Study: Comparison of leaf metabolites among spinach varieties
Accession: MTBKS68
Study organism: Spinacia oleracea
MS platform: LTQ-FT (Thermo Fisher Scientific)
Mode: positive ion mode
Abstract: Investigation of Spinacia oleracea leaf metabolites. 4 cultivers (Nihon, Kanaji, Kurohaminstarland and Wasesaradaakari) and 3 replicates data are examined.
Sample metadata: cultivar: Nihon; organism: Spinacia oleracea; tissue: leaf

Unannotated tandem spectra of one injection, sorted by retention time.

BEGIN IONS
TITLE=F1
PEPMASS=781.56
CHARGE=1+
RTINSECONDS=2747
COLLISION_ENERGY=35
451.43 10
478.08 23
488.57 11
500.28 100
501.15 62
502.29 30
518.57 10
520.50 14
521.35 6
540.20 14
566.30 19
625.09 22
659.57 20
662.41 13
665.75 20
691.28 14
729.35 7
745.46 35
750.25 19
754.61 27
763.57 25
766.48 36
END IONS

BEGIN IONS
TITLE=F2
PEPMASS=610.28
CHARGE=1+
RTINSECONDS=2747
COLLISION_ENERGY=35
195.12 12
196.10 6
236.14 7
365.16 8
366.30 10
368.24 7
369.31 11
397.22 57
398.23 94
436.17 8
437.23 14
448.24 66
449.21 100
577.20 6
578.29 36
592.28 6
END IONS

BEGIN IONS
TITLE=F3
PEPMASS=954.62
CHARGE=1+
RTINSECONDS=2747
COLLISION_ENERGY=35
267.51 39
571.39 60
628.44 39
635.01 8
749.87 20
769.30 100
797.62 27
807.72 30
860.23 29
868.51 30
935.68 55
936.48 10
937.39 60
END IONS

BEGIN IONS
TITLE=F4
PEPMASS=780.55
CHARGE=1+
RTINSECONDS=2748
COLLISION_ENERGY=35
363.37 20
431.34 44
438.11 16
439.21 16
454.25 32
478.78 20
500.49 67
502.35 100
504.22 32
518.34 76
520.17 84
525.40 24
577.52 39
597.57 37
632.44 22
693.21 31
695.45 33
698.07 24
748.13 29
761.77 15
763.19 16
764.14 34
END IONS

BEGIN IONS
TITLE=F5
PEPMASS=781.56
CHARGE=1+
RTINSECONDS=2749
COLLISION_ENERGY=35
451.34 13
478.22 14
479.27 11
499.75 11
500.41 100
501.61 32
502.35 73
503.37 40
504.62 33
506.53 15
518.16 32
519.09 22
520.27 21
552.18 14
597.35 16
609.97 18
652.05 48
697.53 13
719.74 29
751.26 24
758.03 18
764.01 22
END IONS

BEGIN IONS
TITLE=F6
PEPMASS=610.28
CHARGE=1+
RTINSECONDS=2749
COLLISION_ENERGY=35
195.15 15
196.24 5
236.26 7
237.26 4
365.24 10
366.21 14
368.21 10
369.27 9
397.22 70
398.20 100
436.17 12
437.25 11
448.20 78
449.17 91
577.15 11
578.25 35
END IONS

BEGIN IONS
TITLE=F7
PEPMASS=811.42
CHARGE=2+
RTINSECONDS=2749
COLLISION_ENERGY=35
666.22 12
666.90 5
680.21 54
680.95 13
722.92 14
728.16 7
736.27 21
736.99 100
788.48 24
793.25 5
793.94 9
994.55 4
1066.46 7
1164.48 10
1165.44 15
1166.44 6
1222.54 7
END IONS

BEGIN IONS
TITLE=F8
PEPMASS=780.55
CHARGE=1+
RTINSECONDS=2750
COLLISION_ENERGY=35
301.80 13
378.83 13
390.39 10
420.52 17
431.19 73
478.38 57
486.43 18
500.30 100
504.48 27
518.59 36
520.42 45
569.27 14
572.61 15
639.09 59
640.96 18
651.58 19
683.41 10
697.69 32
748.04 20
749.65 26
760.65 11
762.30 21
END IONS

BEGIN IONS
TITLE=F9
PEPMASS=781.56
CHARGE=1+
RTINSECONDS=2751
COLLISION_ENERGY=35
443.50 11
451.27 24
479.15 12
500.30 100
502.21 73
503.17 55
504.16 24
506.47 17
518.48 61
519.55 21
520.32 75
527.39 15
553.83 49
583.16 11
634.39 16
652.35 26
669.13 10
682.76 14
723.27 12
754.59 18
763.68 30
764.31 12
END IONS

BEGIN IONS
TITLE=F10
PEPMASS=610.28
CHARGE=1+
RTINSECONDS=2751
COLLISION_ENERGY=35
195.23 17
196.24 7
236.19 6
365.20 10
366.23 16
368.24 7
369.20 12
397.26 55
398.23 100
436.21 10
437.14 12
448.24 80
449.22 100
577.34 5
578.28 41
END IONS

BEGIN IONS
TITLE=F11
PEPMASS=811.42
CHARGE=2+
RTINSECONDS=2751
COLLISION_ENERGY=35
666.18 15
680.10 45
680.86 17
722.76 10
723.60 5
736.75 100
737.54 36
788.33 23
793.59 9
1066.48 8
1164.53 8
1165.52 16
1166.51 5
1222.59 9
END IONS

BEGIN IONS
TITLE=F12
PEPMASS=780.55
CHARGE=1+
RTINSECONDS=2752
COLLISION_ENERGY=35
443.69 12
471.80 10
478.55 33
479.22 10
491.84 18
500.39 79
502.30 100
504.57 44
505.46 23
520.35 41
547.57 9
559.38 10
578.38 16
607.83 13
609.70 9
626.59 10
640.57 16
651.48 22
666.66 8
681.48 12
697.38 8
743.72 10
END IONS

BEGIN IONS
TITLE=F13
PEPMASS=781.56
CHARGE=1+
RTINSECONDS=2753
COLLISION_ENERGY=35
265.49 26
373.19 15
478.16 22
492.04 14
500.28 100
501.40 33
502.45 92
503.39 38
504.23 14
505.59 10
518.26 53
519.55 75
520.55 94
521.60 19
626.56 16
642.39 11
671.47 42
683.75 16
690.57 19
697.39 13
745.08 9
757.86 21
END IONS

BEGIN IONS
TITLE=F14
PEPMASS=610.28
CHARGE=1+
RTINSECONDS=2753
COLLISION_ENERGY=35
195.23 16
196.19 6
236.26 7
365.17 7
366.15 14
368.13 9
369.23 9
397.20 60
398.20 97
436.23 6
437.11 10
448.20 57
449.26 100
577.40 7
578.32 30
592.31 4
END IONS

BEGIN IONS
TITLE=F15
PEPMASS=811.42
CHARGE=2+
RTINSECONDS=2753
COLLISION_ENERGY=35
666.16 10
680.38 49
722.92 14
736.92 100
788.51 18
793.70 10
1066.45 5
1164.41 5
1165.48 13
1166.52 5
1222.51 8
END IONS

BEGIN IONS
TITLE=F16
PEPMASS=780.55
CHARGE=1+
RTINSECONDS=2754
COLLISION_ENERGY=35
361.45 11
430.49 26
443.21 26
479.29 9
487.28 12
490.09 23
500.34 100
502.40 55
504.34 77
505.53 8
518.40 41
520.37 11
523.93 28
566.29 4
597.35 42
609.43 40
639.40 5
651.50 55
661.68 40
697.30 9
720.30 26
762.47 8
END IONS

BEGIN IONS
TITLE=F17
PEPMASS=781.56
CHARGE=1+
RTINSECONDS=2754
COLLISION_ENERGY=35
451.37 26
456.32 14
500.33 100
501.18 53
502.29 83
503.43 31
504.58 12
505.30 12
506.44 25
518.19 30
520.32 22
527.28 9
552.98 7
573.12 14
592.30 14
624.96 23
634.31 22
651.94 17
653.09 27
681.66 8
682.72 10
698.38 12
END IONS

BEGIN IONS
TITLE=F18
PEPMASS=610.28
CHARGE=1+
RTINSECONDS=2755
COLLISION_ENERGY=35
195.11 21
196.18 5
236.24 9
237.22 5
365.16 9
366.24 13
368.17 10
369.17 12
397.20 63
398.24 100
436.13 12
437.14 13
448.23 77
449.24 100
577.25 8
578.27 39
592.38 4
END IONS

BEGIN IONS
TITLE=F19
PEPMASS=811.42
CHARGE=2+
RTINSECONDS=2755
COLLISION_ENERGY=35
666.16 16
679.78 13
680.45 58
722.75 14
727.74 6
736.77 100
737.55 27
788.35 14
789.05 7
793.30 6
793.91 7
995.46 4
1065.46 5
1066.50 8
1164.49 6
1165.55 20
1166.59 6
1222.49 7
END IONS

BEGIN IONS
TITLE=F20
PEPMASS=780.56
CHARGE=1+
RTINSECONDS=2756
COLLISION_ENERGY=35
337.33 13
478.25 41
479.58 15
500.46 43
502.28 47
510.66 8
518.27 23
520.42 100
523.67 14
524.87 54
583.47 7
604.29 13
614.97 14
638.59 65
639.47 11
651.73 60
657.39 20
681.46 10
697.02 21
720.82 7
744.29 10
761.49 17
END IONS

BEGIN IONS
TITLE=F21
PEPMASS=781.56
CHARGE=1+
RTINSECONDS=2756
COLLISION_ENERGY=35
284.03 11
421.22 15
478.38 10
479.54 10
480.32 10
482.14 13
500.47 51
502.29 100
503.31 46
511.52 22
519.61 36
520.55 71
521.59 15
538.54 13
569.30 11
598.56 34
627.47 11
639.19 12
652.92 28
745.34 10
757.74 32
763.35 10
END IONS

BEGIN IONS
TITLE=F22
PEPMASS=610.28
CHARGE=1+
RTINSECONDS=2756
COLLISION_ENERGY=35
195.14 17
196.19 7
236.23 9
237.18 4
365.18 6
366.24 11
368.19 7
369.22 9
397.18 51
398.21 99
436.06 6
437.08 14
448.19 56
449.20 100
578.28 31
END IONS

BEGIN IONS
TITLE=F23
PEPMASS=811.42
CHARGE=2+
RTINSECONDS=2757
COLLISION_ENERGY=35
666.24 13
680.18 41
680.92 13
722.69 11
723.42 4
728.02 6
736.91 100
737.88 5
788.49 21
793.65 9
1065.59 4
1066.49 6
1164.70 9
1165.62 11
1166.57 4
1222.46 5
END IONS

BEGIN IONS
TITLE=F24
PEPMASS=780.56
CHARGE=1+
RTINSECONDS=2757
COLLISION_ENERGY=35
225.18 15
283.27 9
355.09 9
425.77 14
432.33 12
478.72 14
489.15 8
500.42 100
502.41 66
504.31 17
505.30 17
505.99 25
518.31 46
520.37 28
524.58 8
556.42 11
577.05 10
646.10 19
651.81 16
652.59 21
744.14 41
759.70 16
END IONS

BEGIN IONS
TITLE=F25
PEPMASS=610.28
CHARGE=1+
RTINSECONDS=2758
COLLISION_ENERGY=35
195.13 18
196.13 5
236.20 6
365.16 10
366.25 12
368.22 11
369.24 9
397.20 75
398.21 98
436.17 12
437.22 12
448.15 80
449.18 100
577.20 10
578.31 29
592.40 4
END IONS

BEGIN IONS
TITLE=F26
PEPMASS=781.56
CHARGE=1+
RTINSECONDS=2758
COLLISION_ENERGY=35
321.16 7
344.15 16
451.07 13
457.12 8
500.30 100
501.26 38
502.36 63
503.39 15
518.21 14
519.42 37
521.50 14
571.92 13
651.40 11
653.19 8
698.51 24
702.56 50
708.96 9
722.74 7
745.35 10
754.62 30
763.45 7
764.32 8
END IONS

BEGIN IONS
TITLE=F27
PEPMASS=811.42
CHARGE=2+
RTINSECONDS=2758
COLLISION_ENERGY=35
666.24 15
666.99 5
680.18 52
680.89 18
722.77 15
723.56 6
728.06 8
736.77 100
737.46 29
788.23 18
788.99 7
793.71 10
1065.48 4
1066.44 9
1164.54 12
1165.57 19
1166.64 8
1222.49 10
END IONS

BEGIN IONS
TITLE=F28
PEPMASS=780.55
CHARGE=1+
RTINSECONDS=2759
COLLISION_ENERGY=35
283.27 11
338.91 9
353.17 13
409.42 8
478.32 13
479.46 20
482.16 8
500.49 100
502.37 90
504.18 36
505.82 12
518.42 8
520.13 24
590.42 14
597.54 7
651.55 9
697.33 17
740.27 8
745.42 8
751.82 21
760.24 10
762.50 10
END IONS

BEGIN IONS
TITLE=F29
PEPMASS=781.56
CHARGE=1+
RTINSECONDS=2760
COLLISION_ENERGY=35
268.19 13
333.26 12
500.48 100
501.76 59
502.42 60
511.72 25
518.42 89
520.44 93
521.51 52
553.52 38
597.51 15
599.59 17
605.66 16
671.26 13
693.89 14
698.66 13
699.75 13
707.83 23
721.34 15
757.72 18
761.41 20
763.12 55
END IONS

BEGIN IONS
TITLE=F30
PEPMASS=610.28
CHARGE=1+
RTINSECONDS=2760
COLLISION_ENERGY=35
195.15 17
196.12 7
236.14 7
365.28 10
366.26 12
368.17 8
369.18 10
397.20 66
398.29 99
436.13 11
437.21 16
448.19 91
449.20 100
577.29 9
578.26 34
592.24 5
593.26 4
END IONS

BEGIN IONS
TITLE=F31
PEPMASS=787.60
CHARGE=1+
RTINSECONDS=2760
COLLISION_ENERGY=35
295.26 13
341.77 38
456.57 13
473.44 15
485.90 12
493.16 7
503.92 22
504.99 100
505.60 7
506.63 22
522.48 40
551.57 22
578.26 6
602.68 6
625.40 4
646.06 8
738.18 4
741.62 29
764.46 7
769.27 4
END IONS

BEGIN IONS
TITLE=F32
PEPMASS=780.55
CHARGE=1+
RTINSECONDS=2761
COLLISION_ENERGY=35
270.11 23
357.57 10
378.12 11
444.27 30
478.22 20
500.39 87
502.36 100
504.50 12
506.72 10
518.21 33
520.27 44
597.91 19
634.40 6
682.67 18
720.06 21
726.26 8
760.02 7
761.19 11
762.66 18
END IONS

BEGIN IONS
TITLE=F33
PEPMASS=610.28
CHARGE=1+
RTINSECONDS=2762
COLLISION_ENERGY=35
195.13 14
196.11 5
236.24 6
365.21 8
366.21 14
368.00 12
369.23 10
397.19 69
398.20 97
436.28 11
437.26 13
448.18 74
449.19 100
577.40 8
578.21 37
592.34 5
END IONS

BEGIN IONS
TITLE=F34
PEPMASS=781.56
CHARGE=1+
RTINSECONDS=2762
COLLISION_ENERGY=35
420.17 23
453.32 17
491.33 20
500.15 100
501.17 23
502.49 68
504.51 27
520.41 57
597.15 19
598.11 18
618.10 26
625.44 35
639.91 49
652.42 25
681.67 17
697.08 23
698.30 32
722.46 27
727.27 41
734.92 22
750.74 20
763.66 32
END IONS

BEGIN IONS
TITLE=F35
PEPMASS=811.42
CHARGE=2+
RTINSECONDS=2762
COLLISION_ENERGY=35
666.19 16
680.17 57
680.96 16
722.81 15
723.76 4
727.87 6
736.76 100
737.47 32
788.49 33
793.25 4
794.04 14
995.33 8
1065.44 6
1066.49 6
1164.61 8
1165.55 20
1166.67 5
1221.51 6
1222.51 11
END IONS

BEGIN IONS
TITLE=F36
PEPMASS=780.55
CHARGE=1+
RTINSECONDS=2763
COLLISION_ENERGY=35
395.93 7
478.36 55
500.32 51
502.18 42
504.61 9
505.60 14
518.00 8
520.27 100
525.84 9
534.12 6
537.69 9
578.63 6
597.59 11
651.29 17
652.14 14
671.76 15
680.47 8
743.69 19
749.70 12
757.05 17
761.95 30
762.63 15
END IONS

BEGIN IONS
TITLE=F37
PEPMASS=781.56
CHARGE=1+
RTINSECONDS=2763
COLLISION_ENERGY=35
287.43 26
304.97 24
325.34 23
445.98 17
453.28 26
479.34 44
480.06 34
500.29 34
500.94 80
502.37 100
504.95 17
509.39 16
518.23 61
519.31 44
520.29 55
553.30 32
567.30 22
597.52 25
639.45 24
651.94 15
761.37 25
766.64 16
END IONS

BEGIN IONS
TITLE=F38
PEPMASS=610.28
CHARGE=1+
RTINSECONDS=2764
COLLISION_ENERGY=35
174.23 4
195.14 20
196.19 7
236.16 9
365.25 12
366.25 12
368.17 12
369.22 10
397.20 85
398.24 90
435.40 4
436.20 14
437.19 10
448.20 100
449.21 99
577.27 14
578.25 35
592.16 4
END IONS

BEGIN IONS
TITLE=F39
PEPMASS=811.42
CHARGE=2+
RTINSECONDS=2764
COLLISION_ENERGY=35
666.40 20
680.25 55
680.99 16
722.77 20
727.73 5
728.61 6
736.73 100
737.38 47
788.32 20
788.98 10
1065.57 6
1066.51 9
1164.51 7
1165.54 19
1166.56 8
1222.51 10
END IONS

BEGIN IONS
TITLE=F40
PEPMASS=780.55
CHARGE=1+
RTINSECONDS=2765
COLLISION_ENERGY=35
351.43 8
419.27 9
491.29 12
499.96 28
500.59 49
502.38 20
504.65 12
510.08 22
517.05 10
518.14 100
520.38 9
523.05 10
531.00 14
540.39 16
572.39 11
638.83 38
654.69 11
663.21 11
722.78 16
737.38 14
748.51 64
758.68 36
END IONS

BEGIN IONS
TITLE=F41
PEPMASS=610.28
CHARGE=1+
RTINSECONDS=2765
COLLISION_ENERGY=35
195.17 17
196.19 6
236.18 8
365.14 8
366.13 10
368.18 7
369.28 13
397.21 54
398.24 100
436.34 8
437.26 10
448.21 68
449.27 97
577.36 5
578.28 31
592.21 4
593.25 4
END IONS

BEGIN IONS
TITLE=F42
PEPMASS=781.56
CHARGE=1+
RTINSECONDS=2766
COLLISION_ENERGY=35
343.14 18
443.25 25
485.48 8
500.36 100
502.38 54
503.26 22
506.57 9
518.35 12
520.20 96
521.08 34
524.66 25
534.18 28
597.52 17
609.37 12
638.53 23
652.96 40
663.12 16
698.53 15
754.13 27
761.69 41
762.65 12
763.38 40
END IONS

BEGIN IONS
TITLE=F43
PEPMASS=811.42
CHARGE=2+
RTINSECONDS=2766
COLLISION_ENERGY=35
666.23 13
680.21 39
680.92 12
722.83 12
736.89 100
788.21 12
789.01 6
793.53 9
1066.41 5
1164.55 8
1165.53 17
1222.56 8
END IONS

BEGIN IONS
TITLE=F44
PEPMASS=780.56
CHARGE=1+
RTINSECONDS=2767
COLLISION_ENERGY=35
283.23 10
357.12 11
379.36 18
471.76 28
478.48 18
500.63 71
505.37 13
506.64 23
510.39 50
520.16 100
577.37 6
622.89 9
641.69 20
651.96 15
666.08 14
697.39 21
723.69 16
744.54 7
END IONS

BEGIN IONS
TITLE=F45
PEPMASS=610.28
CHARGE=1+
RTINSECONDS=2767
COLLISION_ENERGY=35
195.06 18
196.23 7
236.24 8
365.24 6
366.20 12
368.23 5
369.26 10
397.25 52
398.33 98
436.17 7
437.15 11
448.22 55
449.20 100
577.53 6
578.33 38
592.20 5
593.27 4
END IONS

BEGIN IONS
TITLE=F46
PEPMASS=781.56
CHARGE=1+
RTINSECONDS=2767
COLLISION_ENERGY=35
301.46 20
361.14 24
469.41 17
500.40 100
501.22 24
502.25 42
503.65 25
518.24 62
518.99 17
519.84 27
520.48 49
536.73 22
553.45 22
652.49 47
680.58 27
693.37 16
698.21 19
722.44 13
734.81 18
757.64 24
762.86 15
764.40 14
END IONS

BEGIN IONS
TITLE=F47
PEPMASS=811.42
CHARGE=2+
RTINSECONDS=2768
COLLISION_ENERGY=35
665.80 4
666.64 10
680.18 48
680.94 13
722.75 12
723.40 4
728.05 4
736.85 100
788.24 15
788.95 4
793.55 8
1066.41 6
1164.51 9
1165.53 15
1166.50 5
1222.56 6
END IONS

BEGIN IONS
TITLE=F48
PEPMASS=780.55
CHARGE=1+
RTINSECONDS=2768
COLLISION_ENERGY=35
333.12 12
373.17 12
374.24 13
377.43 9
426.32 4
464.52 9
500.35 100
502.38 27
510.91 17
518.22 6
520.39 51
597.36 8
630.20 4
651.84 85
652.50 6
697.27 33
722.45 11
725.51 19
761.48 27
762.16 7
END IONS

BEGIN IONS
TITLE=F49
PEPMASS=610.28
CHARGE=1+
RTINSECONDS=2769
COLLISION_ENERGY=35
195.13 16
196.20 6
236.25 7
237.27 4
365.19 6
366.22 12
368.20 6
369.24 10
397.18 55
398.17 90
436.21 6
437.13 11
448.20 67
449.15 100
577.37 6
578.30 27
593.34 5
END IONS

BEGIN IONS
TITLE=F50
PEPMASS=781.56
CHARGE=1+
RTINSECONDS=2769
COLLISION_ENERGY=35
266.93 78
335.48 15
376.30 9
418.37 28
451.16 78
480.45 24
500.32 75
501.26 44
502.42 30
503.44 75
518.16 56
525.54 33
569.29 16
572.40 54
594.89 12
602.28 36
639.44 100
653.40 26
683.62 10
698.44 9
707.26 27
736.71 11
END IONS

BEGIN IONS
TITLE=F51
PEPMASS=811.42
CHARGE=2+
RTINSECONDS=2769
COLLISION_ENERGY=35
666.29 18
680.22 63
681.00 18
722.98 14
727.93 6
736.71 100
737.45 39
788.49 28
793.58 11
794.57 5
995.44 5
1065.44 6
1066.40 11
1164.67 15
1165.53 26
1166.61 6
1221.69 4
1222.60 11
END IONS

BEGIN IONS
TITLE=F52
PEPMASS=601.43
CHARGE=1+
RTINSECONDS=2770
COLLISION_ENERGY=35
197.20 4
203.28 4
207.28 5
209.21 5
213.33 5
221.18 21
247.15 5
287.23 8
300.21 4
301.31 8
325.28 4
357.37 5
375.31 7
391.37 6
393.36 14
403.33 6
421.49 4
491.31 27
509.35 34
527.40 7
565.49 13
583.35 100
END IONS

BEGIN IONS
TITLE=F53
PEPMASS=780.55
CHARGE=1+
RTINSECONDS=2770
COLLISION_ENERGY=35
255.05 13
281.20 29
374.55 10
446.17 6
478.36 32
491.23 8
500.28 100
502.40 52
504.29 16
506.61 14
518.24 24
520.19 99
582.19 20
597.80 10
651.64 83
666.52 9
697.64 23
698.62 13
736.17 9
756.83 24
764.38 17
772.84 13
END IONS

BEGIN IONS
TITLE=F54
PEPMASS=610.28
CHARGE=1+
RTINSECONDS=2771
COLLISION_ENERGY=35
195.14 16
196.16 7
236.21 7
365.23 7
366.23 12
368.21 10
369.25 8
397.18 61
398.20 91
435.47 4
436.24 8
437.21 10
448.15 64
449.17 100
577.16 6
578.20 33
END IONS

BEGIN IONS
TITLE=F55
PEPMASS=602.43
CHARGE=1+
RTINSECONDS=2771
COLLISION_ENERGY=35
195.35 6
209.28 8
221.22 17
222.22 15
263.21 5
287.35 7
288.37 9
301.28 8
302.19 6
321.35 6
329.43 5
368.25 7
394.37 12
422.11 8
436.21 7
478.31 6
492.40 23
509.31 12
510.30 55
566.43 32
583.91 36
584.53 100
END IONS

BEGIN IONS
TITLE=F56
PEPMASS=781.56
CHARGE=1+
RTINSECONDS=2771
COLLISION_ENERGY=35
366.22 18
396.31 15
451.15 17
458.15 16
479.21 64
500.37 100
501.80 79
502.47 17
503.55 29
506.42 28
518.35 54
519.23 22
520.03 38
521.21 18
597.29 22
609.39 37
625.41 16
647.26 15
663.65 50
693.90 24
762.11 16
763.52 63
END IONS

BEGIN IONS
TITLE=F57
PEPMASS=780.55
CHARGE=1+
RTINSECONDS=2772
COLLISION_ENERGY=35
267.00 16
319.49 19
438.56 12
479.35 25
500.45 100
502.20 17
504.34 51
518.23 20
520.26 47
537.71 17
582.32 18
597.85 13
615.88 20
621.31 24
628.19 15
651.64 22
652.68 37
666.54 12
721.02 18
730.33 11
749.77 9
762.37 15
END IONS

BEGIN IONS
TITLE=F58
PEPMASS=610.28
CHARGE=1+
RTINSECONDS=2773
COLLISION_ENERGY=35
195.13 19
196.18 5
236.20 10
365.18 12
366.28 16
368.21 10
369.29 10
397.21 87
398.24 100
436.21 13
437.22 12
448.25 97
449.23 98
577.22 13
578.24 35
592.20 6
593.26 4
END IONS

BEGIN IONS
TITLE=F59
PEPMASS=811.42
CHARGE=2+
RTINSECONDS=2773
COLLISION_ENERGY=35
666.18 11
680.38 51
722.77 10
736.92 100
737.89 7
788.48 15
794.06 7
995.35 4
1065.42 4
1066.45 6
1164.43 6
1165.51 19
1166.55 5
1222.61 9
END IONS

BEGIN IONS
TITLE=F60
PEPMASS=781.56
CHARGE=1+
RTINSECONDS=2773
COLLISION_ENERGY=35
230.89 8
283.45 9
311.93 9
359.31 8
407.36 14
431.86 12
500.38 100
501.19 20
502.39 25
503.30 11
504.55 37
518.58 20
519.28 20
520.19 12
570.16 10
625.69 12
673.28 8
678.32 25
681.50 9
721.64 20
722.60 12
752.99 9
END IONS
